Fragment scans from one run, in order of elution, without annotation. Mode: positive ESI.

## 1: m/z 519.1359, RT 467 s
299.0490	999
281.0361	324
167.0320	322
300.0501	320
149.0186	290
344.9676	175
301.0456	173
225.0232	151
147.0393	148
283.0157	110

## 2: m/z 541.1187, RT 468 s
541.1182	999
301.0473	42
299.0482	28
149.0180	19
300.0490	17
167.0304	16
283.0351	15
417.0265	12
302.0488	12
346.9644	10

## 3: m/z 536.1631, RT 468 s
299.0484	999
167.0309	319
149.0189	303
300.0489	287
281.0372	262
344.9665	219
415.0297	192
301.0470	154
359.0184	139
147.0391	124

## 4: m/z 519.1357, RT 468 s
299.0491	999
149.0180	384
281.0370	366
167.0319	348
344.9653	289
300.0511	247
301.0467	189
225.0236	125
283.0179	123
73.0082	115

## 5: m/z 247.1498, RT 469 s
124.0578	999
148.0593	332
165.0896	125
125.0600	62
107.0286	60
189.0927	46
80.9093	46
83.0234	41

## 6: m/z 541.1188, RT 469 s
541.1184	999
301.0471	51
299.0481	35
300.0497	25
167.0310	21
283.0342	19
149.0186	17
302.0469	16
417.0261	13
281.0366	11

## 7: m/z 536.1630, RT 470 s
299.0488	999
281.0375	342
300.0497	301
149.0186	296
167.0314	283
344.9670	185
415.0292	151
301.0474	149
359.0203	125
239.0775	121

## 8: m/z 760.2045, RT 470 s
355.0599	999
299.0483	595
223.0449	525
356.0612	351
371.0918	309
225.0257	213
357.0594	210
429.0816	201
284.9964	170
359.0187	167

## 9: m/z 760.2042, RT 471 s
355.0602	999
299.0493	717
223.0449	619
371.0923	334
356.0603	310
284.9955	280
225.0253	232
359.0194	215
300.0482	211
357.0587	205

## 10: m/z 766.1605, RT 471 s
766.1595	999
357.0577	153
223.0444	124
356.0606	115
358.0588	109
301.0462	102
299.0491	92
355.0620	76
224.0439	65
300.0500	64

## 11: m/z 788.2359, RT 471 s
355.0600	999
299.0495	545
237.0612	451
359.0195	445
371.0907	348
429.0815	323
356.0582	318
223.0460	193
281.0355	164
284.9958	160

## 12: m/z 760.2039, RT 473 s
355.0601	999
299.0489	754
223.0446	663
356.0608	404
371.0924	319
284.9962	264
225.0252	237
359.0191	226
357.0583	220
281.0373	211

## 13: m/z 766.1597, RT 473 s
766.1593	999
357.0582	159
356.0622	98
299.0485	94
358.0574	84
301.0486	84
355.0599	82
223.0453	74
300.0507	70
225.0409	57

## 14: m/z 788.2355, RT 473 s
355.0598	999
237.0615	852
359.0197	517
299.0482	487
356.0609	375
429.0814	359
371.0918	310
284.9962	189
223.0444	179
360.0207	144

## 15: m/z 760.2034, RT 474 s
355.0603	999
299.0489	767
223.0449	652
371.0920	376
356.0611	370
284.9958	270
225.0256	224
359.0175	211
429.0823	203
300.0497	202

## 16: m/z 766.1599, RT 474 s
766.1600	999
357.0586	142
356.0612	84
223.0452	77
355.0601	76
299.0505	68
301.0483	68
300.0503	62
358.0592	56
225.0407	48

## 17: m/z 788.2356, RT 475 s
355.0599	999
237.0615	676
299.0479	479
359.0184	411
371.0933	296
356.0628	292
429.0810	271
223.0450	183
284.9963	165
357.0615	137

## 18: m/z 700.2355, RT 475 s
355.0598	999
299.0490	541
359.0185	329
223.0456	312
284.9957	288
356.0614	235
371.0931	209
357.0583	203
429.0823	166
225.0246	128

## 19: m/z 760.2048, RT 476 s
355.0603	999
299.0491	702
223.0453	610
356.0607	367
371.0924	309
284.9958	240
225.0249	218
429.0815	204
357.0586	197
281.0373	189

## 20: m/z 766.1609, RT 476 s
766.1605	999
357.0570	96
301.0477	75
356.0621	72
223.0452	69
355.0614	65
299.0509	63
300.0509	62
358.0596	52
225.0390	52

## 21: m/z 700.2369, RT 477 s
355.0604	999
299.0488	611
359.0192	440
356.0616	425
223.0458	355
284.9957	281
371.0924	269
357.0583	245
429.0815	200
281.0367	151

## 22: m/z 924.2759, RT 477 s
355.0602	999
371.0923	432
359.0190	373
429.0823	335
356.0614	334
299.0492	333
223.0452	207
357.0588	189
372.0930	165
284.9957	162

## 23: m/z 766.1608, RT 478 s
766.1609	999
357.0576	112
355.0600	81
301.0461	79
299.0489	76
356.0607	71
300.0487	67
223.0436	67
358.0591	62
225.0406	55

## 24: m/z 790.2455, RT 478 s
355.0604	999
237.0618	778
299.0492	524
359.0189	441
371.0922	344
356.0608	307
429.0816	236
357.0596	210
238.0627	181
223.0459	166

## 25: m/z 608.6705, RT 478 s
608.6702	999
352.3841	189
296.3186	155
590.6594	56
297.3217	46
353.3880	38
591.6638	33
300.3131	25
606.6855	20
606.6534	20

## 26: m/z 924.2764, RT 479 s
355.0606	999
371.0927	434
359.0194	338
429.0826	338
356.0610	332
299.0491	294
357.0589	199
223.0451	170
284.9963	160
372.0930	154

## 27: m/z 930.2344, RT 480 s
930.2324	999
357.0587	703
355.0604	638
356.0616	545
299.0503	287
359.0193	267
373.0900	264
371.0929	250
431.0812	242
361.0180	241

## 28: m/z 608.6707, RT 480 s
608.6709	999
352.3836	180
296.3187	170
590.6603	61
353.3850	45
591.6633	44
297.3226	40
606.6821	29
356.3776	22
300.3160	20

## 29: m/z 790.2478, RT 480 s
355.0606	999
237.0620	839
359.0195	499
299.0487	498
356.0602	345
371.0925	274
429.0829	272
284.9963	263
357.0589	215
360.0196	195

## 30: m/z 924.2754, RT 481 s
355.0604	999
371.0925	398
359.0191	357
356.0613	341
429.0823	329
299.0489	306
223.0452	186
357.0595	184
284.9964	163
372.0930	143

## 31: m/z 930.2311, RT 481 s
930.2323	999
355.0604	638
357.0587	571
356.0609	481
371.0920	260
359.0192	251
373.0908	249
431.0806	248
299.0495	246
361.0174	226

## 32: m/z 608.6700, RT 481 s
608.6701	999
296.3183	189
352.3844	181
590.6569	74
297.3217	50
591.6635	33
353.3883	28
606.6558	24
300.3164	23
356.3811	21

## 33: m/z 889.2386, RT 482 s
355.0603	999
359.0200	799
299.0494	588
239.0775	580
429.0822	577
225.0241	336
360.0193	293
356.0601	286
167.0318	239
221.0655	235

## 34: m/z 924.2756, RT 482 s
355.0602	999
371.0920	412
356.0610	344
359.0191	343
429.0823	333
299.0490	301
357.0582	199
223.0448	181
372.0926	150
284.9958	150

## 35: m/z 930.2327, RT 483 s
930.2319	999
355.0600	722
357.0585	649
356.0613	529
373.0896	285
359.0190	274
299.0490	260
358.0579	257
431.0809	251
361.0173	236

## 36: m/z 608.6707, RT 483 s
608.6708	999
352.3858	192
296.3185	158
353.3892	56
590.6581	54
591.6661	34
297.3212	31
356.3839	24
606.6518	23
300.3128	22

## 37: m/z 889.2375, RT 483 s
355.0596	999
359.0186	819
239.0773	604
429.0817	588
299.0488	559
225.0241	333
356.0602	283
430.0824	250
221.0651	244
341.0067	238

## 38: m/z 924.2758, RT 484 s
355.0603	999
371.0923	415
356.0610	358
359.0192	347
429.0826	337
299.0491	307
357.0587	191
223.0450	185
372.0932	155
284.9962	146

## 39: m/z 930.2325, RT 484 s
930.2313	999
355.0603	577
357.0584	549
356.0608	473
359.0190	249
299.0496	236
431.0807	214
373.0891	212
371.0927	201
361.0177	200

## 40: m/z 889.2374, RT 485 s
355.0601	999
359.0182	827
239.0777	633
429.0821	589
299.0484	534
356.0606	359
225.0242	328
360.0200	297
167.0313	285
221.0649	273

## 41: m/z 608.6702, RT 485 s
608.6697	999
352.3844	181
296.3185	177
590.6608	47
297.3209	45
353.3881	45
300.3152	23
591.6633	21
356.3809	17
338.3665	16

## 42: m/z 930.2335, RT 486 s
930.2313	999
355.0603	662
357.0590	617
356.0611	512
299.0492	274
359.0195	254
373.0900	245
358.0591	235
361.0173	223
371.0925	219

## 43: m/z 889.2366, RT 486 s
355.0602	999
359.0184	869
429.0815	671
239.0779	611
299.0484	602
356.0591	328
225.0246	315
430.0822	292
360.0202	288
167.0302	240

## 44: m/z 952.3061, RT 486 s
541.1176	999
542.1198	416
433.0675	415
543.1172	320
467.0968	303
615.1423	225
355.0590	210
507.0916	182
434.0672	167
429.0819	140

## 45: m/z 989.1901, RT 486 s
929.2330	999
930.2308	920
931.2303	800
932.2288	405
933.2283	178
989.1938	155
934.2276	111
542.1172	33
541.1125	29
987.1892	25

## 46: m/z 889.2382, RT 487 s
355.0593	999
359.0180	804
239.0774	658
299.0494	608
429.0822	505
356.0620	350
225.0242	307
149.0189	297
167.0311	273
221.0659	266

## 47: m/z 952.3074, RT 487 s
541.1180	999
433.0688	479
542.1187	459
543.1196	357
467.0981	355
615.1360	257
507.0894	212
468.0969	203
355.0633	187
616.1450	126

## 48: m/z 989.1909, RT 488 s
930.2309	999
929.2297	991
931.2296	798
932.2319	414
989.2004	392
933.2311	232
355.0585	90
934.2209	89
299.0491	45
489.0541	41

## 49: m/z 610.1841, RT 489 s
355.0604	999
608.6700	497
239.0778	422
299.0484	377
284.9960	369
356.0605	340
357.0586	201
221.0654	171
167.0312	160
149.0187	144

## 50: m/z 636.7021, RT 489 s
636.7021	999
352.3863	178
324.3497	152
325.3544	71
618.6909	56
619.6946	47
353.3849	37
634.1152	30
634.1462	28
634.7256	25

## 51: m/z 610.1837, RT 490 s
355.0601	999
239.0775	426
299.0487	412
284.9958	402
356.0603	350
608.6697	263
357.0582	209
221.0650	197
149.0184	172
167.0313	170

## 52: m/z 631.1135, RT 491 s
631.1150	999
352.3875	121
224.0452	56
437.1918	51

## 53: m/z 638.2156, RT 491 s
636.7023	999
352.3860	138
324.3518	120
618.6900	71
325.3538	49
619.7005	39
353.3837	36
296.3187	30
356.3768	27
338.3716	20

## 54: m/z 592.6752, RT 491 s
592.6760	999
299.0504	57
355.0583	40
284.9964	25
589.4333	16
196.9721	15
239.0710	14
340.3426	13
167.0297	12
371.0876	12

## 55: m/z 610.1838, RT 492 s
355.0601	999
299.0490	431
239.0775	430
284.9960	429
356.0610	333
357.0583	204
149.0185	192
221.0654	192
608.6707	187
167.0312	184

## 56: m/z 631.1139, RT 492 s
631.1149	999
352.3791	60
355.0562	59
356.0634	49
324.3470	36
158.9384	32
629.5291	31

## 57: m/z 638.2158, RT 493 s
636.7029	999
324.3532	206
352.3864	132
618.6870	70
353.3873	58
325.3536	51
619.6930	38
296.3195	27
636.1282	26
328.3431	21

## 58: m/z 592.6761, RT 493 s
592.6746	999
355.0618	46
239.0770	21
167.0325	17
284.9971	17
73.0079	16
149.0200	15
196.9727	14
299.0475	13
356.0670	11

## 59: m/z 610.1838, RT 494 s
355.0603	999
239.0778	451
284.9959	448
299.0489	437
356.0610	354
221.0654	215
357.0582	207
149.0185	201
167.0314	189
608.6703	171

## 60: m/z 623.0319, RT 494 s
623.0307	999
540.0049	797
620.7075	395
477.9841	283
558.0142	262
475.9908	150
393.9642	144
455.9821	128
415.9666	125
541.0076	102

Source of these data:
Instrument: impact HD
Sample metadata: run type: standard; material: EQPQKE standard mix
Dataset: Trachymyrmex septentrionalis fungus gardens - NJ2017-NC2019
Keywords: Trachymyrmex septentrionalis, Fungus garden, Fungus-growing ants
